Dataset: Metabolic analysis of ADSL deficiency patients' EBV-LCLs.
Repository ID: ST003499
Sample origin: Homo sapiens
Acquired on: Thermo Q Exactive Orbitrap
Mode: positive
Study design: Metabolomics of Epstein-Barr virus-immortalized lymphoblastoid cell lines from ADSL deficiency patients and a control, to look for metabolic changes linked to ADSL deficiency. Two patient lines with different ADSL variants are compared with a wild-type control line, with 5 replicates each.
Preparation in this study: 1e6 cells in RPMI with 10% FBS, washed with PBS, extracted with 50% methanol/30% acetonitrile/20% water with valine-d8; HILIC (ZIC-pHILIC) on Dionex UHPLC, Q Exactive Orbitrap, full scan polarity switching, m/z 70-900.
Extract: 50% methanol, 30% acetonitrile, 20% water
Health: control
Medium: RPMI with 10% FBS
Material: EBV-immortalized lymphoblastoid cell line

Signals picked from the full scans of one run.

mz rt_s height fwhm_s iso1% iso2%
77.022 639 2.1e5 9 - -
458.249 639 2.1e5 9 - -
212.129 640 5.2e5 19 - -
76.046 640 2.5e5 7 - -
77.036 640 2.2e5 11 - -
362.254 640 2.0e5 10 - -
252.108 641 8.1e5 11 - -
130.054 641 5.3e5 14 - -
212.011 641 3.7e5 23 - -
135.102 641 2.8e5 6 - -
130.036 641 2.3e5 9 - -
193.134 641 2.1e5 21 - -
76.020 641 9.7e4 15 - -
212.081 642 6.8e5 21 - -
189.087 642 6.5e5 12 - -
196.080 642 4.4e5 28 - -
295.114 642 3.2e5 9 - -
98.984 642 3.2e5 12 - -
85.028 642 2.8e5 10 - -
84.043 642 1.8e5 14 - -
76.021 642 1.4e5 12 - -
73.789 642 1.2e5 14 - -
686.098 643 5.0e5 15 - -
212.112 643 5.0e5 19 - -
306.076 643 2.8e5 7 - -
226.038 643 2.0e5 9 - -
73.790 643 1.3e5 10 - -
480.114 643 1.1e5 7 - -
520.333 643 9.2e4 16 - -
81.045 645 6.4e5 43 - -
148.013 645 6.3e5 14 - -
172.061 645 5.3e5 10 - -
339.077 645 4.2e5 11 - -
428.037 645 3.8e5 11 - -
131.047 645 2.9e5 16 - -
83.062 645 1.4e5 7 - -
74.060 645 1.2e5 35 - -
91.980 645 8.6e4 13 - -
88.076 646 9.1e5 6 - -
148.108 646 8.4e5 11 - -
252.144 646 6.5e5 77 - -
190.071 646 5.1e5 9 - -
158.154 646 2.9e5 41 - -
144.085 646 2.6e5 25 - -
227.034 646 2.5e5 19 - -
130.009 646 1.8e5 9 - -
386.192 646 1.1e5 14 - -
170.042 647 6.9e5 12 - -
542.068 647 5.5e5 9 - -
148.047 647 3.8e5 7 - -
329.149 647 2.9e5 7 - -
148.084 647 2.7e5 11 - -
126.137 647 2.1e5 31 - -
114.055 647 1.8e5 21 - -
151.068 647 1.7e5 12 - -
148.076 648 3.5e5 14 - -
234.134 648 3.4e5 47 - -
175.071 648 3.4e5 10 - -
317.095 648 3.3e5 6 - -
204.087 648 2.0e5 20 - -
313.176 648 1.8e5 23 - -
198.053 648 1.6e5 9 - -
174.113 648 1.5e5 14 - -
212.053 648 1.4e5 9 - -
361.059 650 5.2e5 13 - -
270.148 650 5.1e5 9 - -
231.124 650 5.0e5 21 - -
244.166 650 4.1e5 18 - -
112.051 650 3.9e5 14 - -
300.202 650 3.6e5 8 - -
344.066 650 2.8e5 10 - -
191.111 650 2.7e5 19 - -
148.086 650 2.7e5 10 - -
143.118 650 2.5e5 18 - -
176.092 650 2.5e5 13 - -
111.067 650 2.5e5 19 - -
225.135 650 2.5e5 8 - -
249.134 650 2.4e5 21 - -
200.165 650 2.3e5 11 - -
108.081 650 2.2e5 31 - -
383.041 650 2.2e5 8 - -
332.999 650 2.1e5 19 - -
146.081 650 2.0e5 18 - -
228.123 650 2.0e5 8 - -
167.082 650 2.0e5 6 - -
144.102 650 1.6e5 11 - -
141.066 650 1.5e5 6 - -
217.118 650 1.4e5 20 - -
166.086 650 1.4e5 20 - -
154.086 650 1.4e5 13 - -
210.170 650 1.3e5 8 - -
203.114 650 9.8e4 6 - -
169.058 651 5.2e5 14 - -
427.152 651 4.4e5 10 - -
261.121 651 3.9e5 14 - -
99.055 651 3.7e5 30 - -
132.102 651 3.4e5 23 - -
145.986 651 3.3e5 45 - -
149.023 651 2.9e5 16 - -
382.201 651 2.7e5 9 - -
152.047 651 2.6e5 31 - -
198.124 651 2.2e5 15 - -
239.149 651 2.2e5 19 - -
138.066 651 2.0e5 13 - -
260.027 651 2.0e5 9 - -
173.092 651 1.9e5 13 - -
543.072 651 1.9e5 8 - -
88.112 651 1.9e5 18 - -
142.086 651 1.8e5 18 - -
202.107 651 1.8e5 14 - -
468.389 651 1.5e5 13 - -
178.108 651 1.2e5 9 - -
156.102 651 1.2e5 13 - -
687.100 651 1.2e5 14 - -
232.118 651 1.1e5 11 - -
199.108 651 1.1e5 13 - -
174.076 651 1.0e5 5 - -
206.102 651 9.2e4 9 - -
272.172 652 5.9e5 13 - -
279.159 652 3.0e5 24 - -
449.133 652 3.0e5 6 - -
174.992 652 1.2e5 11 - -
256.175 652 1.2e5 10 - -
152.071 652 1.2e5 16 - -
105.954 652 1.1e5 9 - -
320.243 652 1.1e5 18 - -
438.202 652 1.0e5 5 - -
109.076 652 1.0e5 19 - -
180.159 652 1.0e5 13 - -
161.092 652 1.0e5 9 - -
251.175 652 9.4e4 13 - -
168.123 652 9.2e4 9 - -
117.074 652 8.3e4 9 - -
610.184 652 8.2e4 11 - -
197.117 652 8.1e4 9 - -
237.170 652 8.0e4 13 - -
157.170 654 8.7e5 54 - -
275.104 654 6.9e5 13 - -
122.081 654 6.2e5 24 - -
214.006 654 2.4e5 6 - -
339.621 654 2.3e5 8 - -
187.108 654 2.0e5 15 - -
170.081 654 2.0e5 19 - -
212.078 654 1.9e5 8 - -
245.150 654 1.9e5 14 - -
298.097 654 1.7e5 11 - -
114.066 654 1.6e5 50 - -
212.008 654 1.5e5 9 - -
332.005 654 1.4e5 13 - -
225.123 654 1.3e5 8 - -
399.145 654 1.3e5 9 - -
333.168 654 1.2e5 11 - -
198.112 654 1.2e5 10 - -
169.097 654 9.7e4 13 - -
111.044 654 8.2e4 18 - -
173.081 654 8.1e4 10 - -
128.954 655 5.3e5 7 - -
190.127 655 3.4e5 20 - -
405.200 655 2.7e5 10 - -
193.095 655 2.1e5 11 - -
202.180 655 2.1e5 44 - -
127.050 655 2.0e5 16 - -
190.098 655 1.7e5 13 - -
408.368 655 1.5e5 25 - -
213.123 655 1.3e5 16 - -
350.326 655 1.2e5 15 - -
130.123 655 1.2e5 14 - -
170.118 655 1.1e5 19 - -
170.129 655 1.0e5 14 - -
191.128 655 1.0e5 13 - -
208.128 655 9.2e4 15 - -
218.110 655 8.9e4 6 - -
244.079 655 8.5e4 6 - -
115.095 655 8.1e4 10 - -
195.032 656 4.5e5 10 - -
126.055 656 3.1e5 24 - -
157.097 656 3.0e5 18 - -
256.166 656 2.0e5 19 - -
130.159 656 1.8e5 26 - -
156.138 656 1.3e5 14 - -
110.060 656 1.2e5 16 - -
496.421 656 1.2e5 6 - -
182.081 656 1.1e5 5 - -
162.984 656 1.1e5 10 - -
218.102 656 1.0e5 10 - -
203.103 656 9.6e4 9 - -
380.337 656 9.2e4 15 - -
270.181 656 8.9e4 9 - -
164.092 656 8.4e4 7 - -
242.158 656 8.4e4 7 - -
216.067 657 4.9e5 10 - -
146.165 657 4.5e5 13 - -
199.991 657 3.0e5 9 - -
139.050 657 1.9e5 14 - -
272.150 657 1.5e5 21 - -
288.225 657 1.4e5 18 - -
244.118 657 1.1e5 16 - -
295.166 657 9.1e4 11 - -
206.140 657 9.1e4 11 - -
222.170 657 8.9e4 13 - -
